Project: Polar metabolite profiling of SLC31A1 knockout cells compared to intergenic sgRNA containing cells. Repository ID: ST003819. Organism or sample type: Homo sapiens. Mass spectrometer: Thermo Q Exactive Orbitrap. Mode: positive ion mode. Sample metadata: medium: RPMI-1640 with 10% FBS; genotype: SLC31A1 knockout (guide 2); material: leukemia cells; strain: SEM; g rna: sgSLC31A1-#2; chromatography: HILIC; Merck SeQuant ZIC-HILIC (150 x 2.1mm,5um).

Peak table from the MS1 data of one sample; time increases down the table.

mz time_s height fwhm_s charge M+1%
96.044 192 2.6e5 13 - -
194.085 193 6.0e5 122 - -
417.194 193 2.7e5 27 - -
142.123 193 2.0e5 23 - -
200.055 193 1.7e5 17 - -
399.064 193 1.4e5 28 - -
363.172 193 9.6e4 16 - -
170.117 194 5.7e5 19 - -
128.070 194 1.8e5 30 - -
211.071 194 1.3e5 21 - -
128.034 194 1.2e5 34 - -
240.050 194 1.2e5 7 - -
210.040 196 2.9e5 14 - -
146.081 196 2.2e5 17 - -
479.183 196 1.7e5 17 - -
148.097 196 1.4e5 13 - -
559.997 197 2.0e5 29 - -
212.085 197 1.6e5 67 - -
331.147 197 1.5e5 21 - -
212.105 197 1.2e5 7 - -
694.994 197 1.1e5 19 - -
164.067 197 1.1e5 80 - -
187.071 198 7.0e5 16 - -
85.076 198 3.9e5 9 - -
162.076 198 3.3e5 20 - -
113.023 198 1.9e5 13 - -
199.108 198 1.4e5 20 - -
198.076 199 4.4e5 20 - -
504.887 199 1.9e5 20 - -
183.076 199 1.7e5 41 - -
333.163 199 1.4e5 28 - -
439.176 199 1.3e5 23 - -
226.071 199 1.2e5 33 - -
199.071 199 1.1e5 24 - -
355.144 200 4.5e5 16 - -
693.991 200 4.3e5 17 - -
214.099 200 1.7e5 117 - -
172.060 200 1.7e5 15 - -
400.204 200 1.1e5 14 - -
257.065 201 1.1e5 16 - -
